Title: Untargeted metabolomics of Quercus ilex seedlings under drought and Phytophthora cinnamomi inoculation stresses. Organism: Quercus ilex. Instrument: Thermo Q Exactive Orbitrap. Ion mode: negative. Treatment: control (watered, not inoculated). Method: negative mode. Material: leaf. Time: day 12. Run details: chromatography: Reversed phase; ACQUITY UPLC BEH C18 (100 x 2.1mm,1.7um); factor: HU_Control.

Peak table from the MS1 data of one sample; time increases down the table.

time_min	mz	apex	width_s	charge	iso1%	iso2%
2.69	154.928	1.2e6	90	-	-	-
2.69	235.926	7.2e6	109	-	-	-
2.69	78.959	4.9e6	5	-	-	-
2.69	285.908	1.0e6	91	-	-	-
2.71	232.944	1.3e6	106	-	-	-
2.73	145.931	1.4e6	109	-	-	-
2.73	131.035	1.1e6	5	-	-	-
2.74	78.959	4.3e6	3	-	-	-
2.74	112.419	8.4e5	3	-	-	-
2.75	248.960	1.0e6	81	-	-	-
2.75	113.556	8.5e5	7	-	-	-
2.78	865.198	2.4e6	7	1	46	-
2.79	532.049	3.6e6	5	2	56	-
2.79	131.035	1.3e6	2	1	9	-
2.81	113.989	7.1e6	5	-	-	-
2.81	112.982	2.6e6	4	-	-	-
2.81	131.035	1.5e6	1	-	-	-
2.81	117.929	1.4e6	26	-	-	-
2.81	538.055	1.3e6	3	2	50	-
2.82	576.053	2.0e6	3	2	54	-
2.83	181.050	9.0e5	5	1	11	-
2.84	403.043	4.3e6	4	1	16	4
2.84	78.959	3.9e6	3	-	-	-
2.84	373.054	1.3e6	4	1	21	-
2.84	419.059	6.6e6	3	1	18	4
2.84	341.043	2.6e6	4	1	18	36
2.85	303.051	2.6e6	5	1	16	-
2.85	563.161	1.8e6	3	1	26	7
2.86	112.982	2.7e6	9	-	-	-
2.86	779.245	1.3e6	2	1	34	9
2.87	435.093	9.2e5	4	1	22	-
2.88	112.982	2.9e6	7	-	-	-
2.89	113.989	7.7e6	2	-	-	-
2.89	78.959	3.9e6	4	-	-	-
2.89	142.975	1.6e6	2	-	-	-
2.90	401.108	3.0e6	3	1	18	3
2.90	377.109	1.1e6	3	1	18	-
2.90	473.106	3.2e6	3	1	22	5
2.90	112.990	2.5e6	79	-	-	-
2.90	489.122	1.7e6	3	1	22	-
2.90	411.106	1.3e6	3	1	16	27
2.92	385.135	2.1e6	3	1	15	-
2.93	173.082	2.4e6	4	1	8	-
2.94	390.104	2.0e6	3	-	-	-
2.94	393.080	1.4e6	4	1	19	-
2.94	691.107	1.3e6	4	1	38	10
2.96	483.078	3.9e6	2	1	18	4
2.96	303.051	1.5e6	3	-	-	-
2.96	680.101	1.3e6	4	2	74	-
2.98	279.108	3.9e6	3	1	11	-
2.98	112.982	2.4e6	4	-	-	-
3.00	315.072	2.9e6	3	1	15	-
3.00	113.989	7.2e6	6	-	-	-
3.00	78.959	3.7e6	2	-	-	-
3.00	112.981	2.7e6	7	-	-	-
3.00	221.947	9.4e5	36	-	-	-
3.02	439.049	2.9e6	3	1	16	3
3.02	423.033	3.2e6	3	1	18	4
3.03	78.959	3.8e6	4	-	-	-
3.03	100.933	2.6e6	50	-	-	-
3.03	197.045	1.6e6	3	1	11	-
3.03	153.056	9.3e5	3	-	-	-
3.05	113.989	6.8e6	2	-	-	-
3.05	142.975	1.5e6	20	-	-	-
3.05	503.117	2.5e6	3	1	20	7
3.06	405.140	1.3e6	3	1	19	-
3.06	519.132	9.4e5	3	1	22	-
3.07	746.094	6.4e6	2	2	72	-
3.07	117.056	9.5e5	5	-	-	-
3.08	475.033	2.7e6	3	2	44	-
3.09	633.073	1.2e6	3	1	35	-
3.09	591.156	5.5e6	2	1	26	6
3.09	527.064	4.7e6	2	2	57	-
3.09	643.128	9.3e5	3	1	30	-
3.10	147.066	4.1e6	4	1	7	-
3.10	686.065	6.2e6	2	2	67	-
3.10	423.060	4.2e6	3	1	17	-
3.12	343.103	1.0e6	5	1	19	-
3.14	782.060	1.2e6	3	2	72	-
3.14	78.959	3.9e6	3	-	-	-
3.14	680.101	2.1e6	3	2	65	-
3.14	550.031	1.2e6	3	2	56	-
3.15	198.077	4.3e6	4	1	12	-
3.15	156.066	4.0e6	8	1	9	-
3.15	783.570	1.2e6	2	1	19	-
3.15	296.054	8.6e5	3	-	-	-
3.15	609.125	8.5e5	3	1	36	-
3.16	610.059	2.0e6	3	2	68	-
3.17	309.119	7.7e6	6	1	14	2
3.17	407.096	8.8e5	4	1	15	-
3.18	123.045	1.9e6	5	1	8	-
3.19	78.959	3.8e6	5	-	-	-
3.20	463.109	9.1e5	2	1	24	-
3.20	611.067	2.9e6	3	2	63	-
3.21	318.098	1.2e6	3	1	17	-
3.21	671.096	8.9e5	3	2	65	-
3.22	393.050	1.0e6	3	1	15	-
3.22	881.193	1.0e6	4	1	52	13
3.24	487.109	4.0e6	3	1	21	5
3.25	783.068	8.3e6	3	1	39	11
3.25	391.030	6.2e6	3	2	39	-
3.25	881.045	8.8e5	3	1	41	16
3.25	323.134	3.8e6	3	1	15	-
3.26	401.108	2.3e6	3	1	19	-
3.26	514.038	1.2e6	3	2	50	-
3.28	78.959	3.8e6	4	-	-	-
3.28	633.073	1.5e6	3	1	29	8
3.28	112.981	2.4e6	11	-	-	-
3.29	576.127	3.6e6	4	2	54	-
3.29	748.109	2.4e6	3	2	88	-
3.29	218.103	3.6e6	5	1	10	-
3.30	497.130	1.9e6	3	1	26	-
3.30	335.134	1.8e6	2	1	16	-
3.31	469.005	4.3e6	3	1	25	5
3.31	475.033	2.7e6	4	2	45	-
3.32	405.049	6.4e6	3	1	17	4
3.32	536.070	1.4e6	3	2	57	-
3.33	533.070	1.2e6	4	1	22	-
3.34	849.128	1.6e6	3	1	39	13
3.35	117.056	8.0e6	4	1	6	-
3.35	151.040	1.7e6	12	-	-	-
3.36	327.051	4.6e6	3	1	18	-
3.36	561.065	4.0e6	3	1	24	5
3.36	509.093	2.0e6	3	1	24	6
3.36	531.075	1.1e6	3	1	23	-
3.37	355.067	1.0e6	7	-	-	-
3.37	451.124	2.2e6	3	1	22	-
3.37	834.110	1.9e6	3	2	89	-
3.38	279.108	1.4e6	5	-	-	-
3.38	610.059	8.8e5	6	2	64	-
3.39	601.054	4.1e6	3	2	62	-
3.39	662.041	2.3e6	3	2	60	-
3.39	659.060	1.1e6	2	2	48	-
3.39	613.053	7.9e6	3	2	58	-
3.39	651.521	2.3e6	3	2	71	-
3.41	112.982	2.3e6	16	-	-	-
3.41	405.082	1.5e6	3	1	22	-
3.42	617.068	1.8e6	3	2	65	-
3.42	881.193	1.1e6	3	1	53	19
3.42	112.982	2.2e6	5	-	-	-
3.43	216.928	1.5e6	6	-	-	-
3.43	433.098	9.3e5	2	1	23	-
3.44	78.959	3.1e6	4	-	-	-
3.44	467.119	2.9e6	3	1	21	-
3.44	620.072	9.1e5	4	1	33	-
3.45	204.030	4.2e6	4	1	11	-
3.45	174.956	2.0e6	67	-	-	-
3.45	345.119	8.7e5	5	-	-	-
3.46	116.928	8.0e6	12	-	-	-
3.46	223.025	2.0e6	4	1	14	-
3.46	663.135	9.9e5	2	2	58	-
3.46	211.061	8.9e5	4	-	-	-
3.47	475.033	2.8e6	3	2	55	-
3.47	618.056	8.3e5	3	2	53	-
3.48	353.087	2.4e6	5	1	17	-
3.48	593.130	1.5e6	4	1	33	9
3.48	951.074	1.3e6	2	1	38	16
3.48	606.161	1.0e6	2	1	35	-
3.49	78.959	2.8e6	5	-	-	-
3.49	576.126	2.3e6	3	2	60	-
3.49	366.083	8.4e5	3	1	15	-
3.50	419.098	1.3e6	7	1	23	-
3.50	315.108	9.1e5	4	1	16	-
3.51	279.108	5.5e6	4	1	13	-
3.51	381.046	1.7e6	5	1	22	-
3.53	664.070	2.1e6	2	2	64	-
3.53	137.024	1.7e6	2	-	-	-
3.53	785.084	3.1e6	3	1	38	12
3.53	392.038	1.8e6	3	2	42	-
3.53	465.104	1.3e6	5	1	29	-
3.53	145.050	9.6e5	4	-	-	-
3.53	359.098	8.3e5	4	1	19	-
3.55	865.198	4.3e6	3	1	48	16
3.55	599.116	1.5e6	6	-	-	-
3.55	708.078	9.2e5	2	2	76	-
3.56	463.088	3.4e6	5	1	22	-
3.56	561.065	1.7e6	5	1	23	-
3.56	183.030	1.1e6	4	-	-	-
3.56	345.061	9.3e5	4	-	-	-
3.56	514.038	8.0e6	2	2	52	-
3.56	433.077	3.8e6	3	1	24	-
3.56	327.051	2.4e6	5	1	20	-
3.56	509.093	2.3e6	5	1	28	-
3.56	531.054	1.3e6	3	1	21	-
3.56	203.056	8.5e5	3	-	-	-
3.57	746.094	4.3e6	3	2	91	-
3.57	479.083	3.2e6	4	1	24	5
3.57	437.109	1.7e6	4	1	20	-
3.58	113.989	5.9e6	2	-	-	-
3.58	78.959	2.3e6	3	-	-	-
3.58	112.982	2.1e6	5	-	-	-
3.58	881.193	1.0e6	3	1	47	-
3.58	620.072	1.6e6	2	2	60	-
3.58	652.133	1.1e6	3	2	77	-
3.59	112.982	2.3e6	5	-	-	-
3.59	323.134	1.2e6	4	1	17	-
3.59	617.049	9.9e5	2	2	50	-
3.61	419.119	2.2e6	3	1	17	-
3.61	343.103	9.1e5	4	-	-	-
3.61	577.173	8.3e5	5	-	-	-
3.61	116.928	6.4e6	3	-	-	-
3.61	113.989	5.8e6	3	-	-	-
3.61	169.014	3.5e6	4	1	9	-
3.61	429.103	2.8e6	4	1	18	-
3.61	383.098	1.4e6	4	1	21	-
3.61	173.009	8.7e5	4	-	-	-
3.62	181.050	2.7e6	3	1	10	-
3.62	203.082	2.2e6	3	1	12	-
3.62	483.078	1.5e6	4	1	25	-
3.63	645.122	3.6e6	5	1	32	9
3.63	613.111	3.2e6	4	1	31	30
3.63	575.119	2.3e6	5	-	-	-
3.63	132.923	1.2e6	5	-	-	-
3.63	695.070	1.1e6	5	1	40	-
3.64	691.128	3.1e6	4	1	38	9
3.64	721.137	1.1e6	2	1	44	-
3.64	707.161	1.5e6	5	1	35	14
3.64	255.051	9.0e5	3	-	-	-
3.65	576.126	4.0e6	3	2	49	-
3.65	112.982	2.1e6	7	-	-	-
3.65	528.035	1.1e6	2	2	47	-
3.65	863.206	1.0e6	2	-	-	-
3.65	663.135	9.2e5	6	2	65	-
3.66	451.124	2.0e6	3	1	22	-
3.66	417.104	1.7e6	4	1	20	-
3.66	933.063	1.3e6	2	2	106	-
3.67	158.082	1.7e6	3	1	8	-
3.67	664.070	1.4e6	2	2	76	-
3.67	963.175	1.2e6	2	1	44	18
3.67	751.151	4.2e6	4	1	42	-
3.67	677.150	1.0e6	4	-	-	-
3.68	137.024	8.3e6	3	1	9	-
3.68	739.187	1.3e6	5	-	-	-
3.68	721.164	1.1e6	4	-	-	-
3.68	587.057	1.1e6	2	2	68	-
3.69	624.075	3.2e6	3	2	67	-
3.69	113.989	6.3e6	6	-	-	-
3.69	383.038	6.0e6	3	1	14	3
3.69	353.049	2.2e6	3	1	18	-
3.69	571.130	1.7e6	2	1	24	-
3.69	652.058	1.5e6	3	2	59	-
3.69	614.060	1.4e6	3	2	54	-
3.69	301.104	1.0e6	3	1	14	-
3.69	399.054	9.4e5	4	1	18	-
3.69	384.986	8.8e5	3	1	20	-
3.69	359.098	8.5e5	3	1	19	-
3.70	720.158	3.7e6	4	2	79	-
3.70	217.108	1.1e6	3	1	10	-
3.70	307.103	8.3e5	3	1	16	-
3.71	183.066	1.6e6	3	1	9	-
3.71	371.098	1.1e6	3	1	18	-
3.72	721.139	2.8e6	3	1	39	-
3.72	78.959	2.4e6	10	-	-	-
3.72	112.982	2.1e6	5	-	-	-
3.73	467.036	3.4e6	2	2	48	-
3.73	164.957	2.9e6	10	-	-	-
3.73	935.079	1.1e6	3	1	46	-
3.73	183.030	8.4e5	3	-	-	-
3.74	725.172	4.3e6	6	1	39	-
3.74	401.108	1.7e6	3	1	19	-
3.74	633.073	3.1e6	4	1	30	-
3.74	316.033	1.2e6	2	2	25	-
3.74	383.119	9.6e5	3	1	15	-
3.75	389.087	1.6e6	3	1	21	-
3.76	865.198	8.0e6	4	1	51	17
3.76	651.051	3.4e6	3	2	72	-
3.76	613.053	3.2e6	3	2	60	-
3.76	723.156	2.4e6	4	1	36	-
3.76	601.054	1.8e6	3	2	64	-
3.76	309.119	3.7e6	3	1	17	-
3.77	591.114	3.6e6	4	1	34	-
3.78	241.072	9.1e5	3	-	-	-
3.78	576.127	5.8e6	3	2	68	-
3.78	407.065	1.8e6	3	1	15	-
3.78	112.982	1.7e6	6	-	-	-
3.79	746.094	4.6e6	3	2	80	-
3.79	419.098	2.4e6	4	1	23	-
3.79	210.041	2.0e6	3	1	11	-
3.79	508.100	1.5e6	3	2	45	-
3.80	689.069	1.9e6	2	2	75	-
3.80	612.075	1.8e6	3	2	65	-
3.80	300.108	8.1e6	3	1	12	-
3.80	395.192	2.8e6	3	1	18	-
3.80	747.098	2.0e6	4	-	-	-
3.81	346.114	2.3e6	3	1	15	-
3.81	483.078	2.9e6	3	1	22	-
3.81	295.045	1.4e6	2	-	-	-
3.81	756.106	1.1e6	7	-	-	-
3.81	609.125	9.8e5	3	1	34	-
3.82	286.764	1.7e6	4	-	-	-
3.82	291.406	1.6e6	4	-	-	-
3.82	689.150	1.4e6	3	1	36	-
3.82	635.089	1.3e6	3	1	31	-
3.82	123.044	1.2e6	2	-	-	-
3.82	419.029	1.0e6	5	-	-	-
3.82	114.934	9.2e5	2	-	-	-
3.82	191.020	2.8e6	5	1	12	-
3.82	632.061	9.7e5	4	-	-	-
3.83	727.193	1.5e6	3	1	36	-
3.83	481.134	1.1e6	4	-	-	-
3.83	647.138	1.1e6	4	1	43	-
3.83	421.023	1.3e6	4	-	-	-
3.83	587.136	1.1e6	3	1	38	-
3.84	245.082	5.6e6	3	-	-	-
3.84	407.007	4.8e6	4	-	-	-
3.84	323.033	2.2e6	3	-	-	-
3.84	891.132	1.9e6	3	2	88	-
3.84	401.054	1.8e6	5	-	-	-
3.84	179.035	1.2e6	4	-	-	-
3.84	114.934	9.8e5	4	-	-	-
3.84	205.050	9.6e5	3	-	-	-
3.84	257.067	9.0e5	3	-	-	-
3.84	121.029	8.8e5	3	-	-	-
3.84	783.068	8.5e5	9	1	47	-
3.84	72.269	3.9e6	4	-	-	-
3.84	291.411	3.3e6	2	-	-	-
3.84	286.760	3.3e6	2	-	-	-
3.84	109.029	3.0e6	3	1	9	-
3.84	125.024	2.3e6	1	-	-	-
3.84	133.014	2.0e6	5	-	-	-
3.84	130.944	2.0e6	4	-	-	-
3.84	123.045	1.9e6	2	-	-	-
3.84	165.019	1.6e6	4	-	-	-
3.84	144.923	1.5e6	5	-	-	-
3.84	313.092	1.5e6	3	-	-	-
3.84	115.920	1.4e6	5	-	-	-
3.84	290.058	1.4e6	3	-	-	-
3.84	286.770	1.3e6	3	-	-	-
3.84	203.071	1.2e6	3	-	-	-
3.84	221.082	9.4e5	3	-	-	-
3.84	144.790	9.2e5	3	-	-	-
3.84	572.612	9.0e5	2	-	-	-
3.84	381.176	8.7e5	3	-	-	-
3.84	585.803	8.6e5	3	-	-	-
3.85	869.229	4.8e6	3	1	41	18
3.85	110.976	3.2e6	4	-	-	-
3.85	117.929	2.1e6	5	-	-	-
3.85	132.923	1.7e6	5	-	-	-
3.85	149.024	1.5e6	5	-	-	-
3.85	615.128	1.2e6	3	1	36	23
3.85	747.601	1.0e6	9	-	-	-
3.85	288.391	9.4e5	3	-	-	-
3.85	125.024	2.8e6	5	-	-	-
3.85	465.104	2.4e6	3	1	28	-
3.85	385.032	2.2e6	4	1	21	-
3.85	677.126	1.5e6	3	1	32	-
3.85	246.085	9.7e5	3	-	-	-
3.86	151.040	5.8e6	22	1	11	-
3.86	100.933	5.1e6	4	-	-	-
3.86	463.088	4.0e6	3	1	23	-
3.86	301.104	3.2e6	3	1	11	-
3.86	112.981	1.6e6	2	-	-	-
3.86	408.009	1.2e6	4	-	-	-
3.86	409.030	1.8e6	5	-	-	-
3.86	388.996	1.3e6	5	-	-	-
3.86	451.124	1.2e6	3	1	31	-
3.86	546.162	8.3e5	3	-	-	-
3.87	627.171	8.0e6	2	1	38	9
3.87	163.040	2.2e6	3	1	11	-
3.87	455.036	1.1e6	5	-	-	-
3.87	756.608	1.0e6	3	2	124	-
3.87	196.895	9.1e5	6	-	-	-
3.87	419.155	9.0e5	3	-	-	-
3.88	333.061	1.1e6	5	-	-	-
3.88	433.993	9.5e5	3	-	-	-
3.88	425.046	8.3e5	3	-	-	-
3.88	78.959	2.0e6	3	-	-	-
3.88	497.167	1.0e6	3	-	-	-
3.89	113.989	6.3e6	11	-	-	-
3.89	345.119	5.6e6	2	1	15	-
3.89	748.109	2.5e6	3	2	77	-
3.89	112.981	2.3e6	2	-	-	-
3.89	405.080	1.6e6	3	1	23	-
3.89	487.166	1.3e6	2	1	16	-
3.89	435.069	2.8e6	3	1	17	-
3.89	451.160	1.4e6	3	1	23	22
3.89	495.078	9.6e5	3	1	31	-
3.90	425.145	5.4e6	3	1	23	4
3.90	612.075	4.2e6	3	2	55	-
3.90	204.030	2.3e6	3	1	11	-
3.90	661.156	9.0e5	3	1	39	-
3.90	112.982	2.4e6	2	-	-	-
3.91	561.140	4.7e6	3	1	33	7
3.91	219.124	3.1e6	3	1	11	-
3.91	329.087	2.3e6	3	1	15	-
3.92	183.030	1.5e6	3	1	11	-
3.92	455.156	1.0e6	3	1	19	25
3.92	307.103	3.5e6	3	1	13	-
3.92	483.078	3.1e6	4	1	26	5
3.92	112.981	2.2e6	4	-	-	-
3.92	1017.209	8.6e5	3	1	54	-
3.93	508.100	1.2e6	3	2	70	-
3.93	423.093	5.1e6	3	1	22	4
3.93	377.181	9.1e5	4	1	19	-
3.94	709.078	2.4e6	3	2	72	-
3.94	652.132	1.6e6	4	2	69	-
3.94	593.130	1.7e6	4	1	34	9
3.94	433.077	1.1e6	4	1	24	-
3.94	383.119	8.5e5	3	1	20	-
3.95	479.083	1.3e6	3	1	20	-
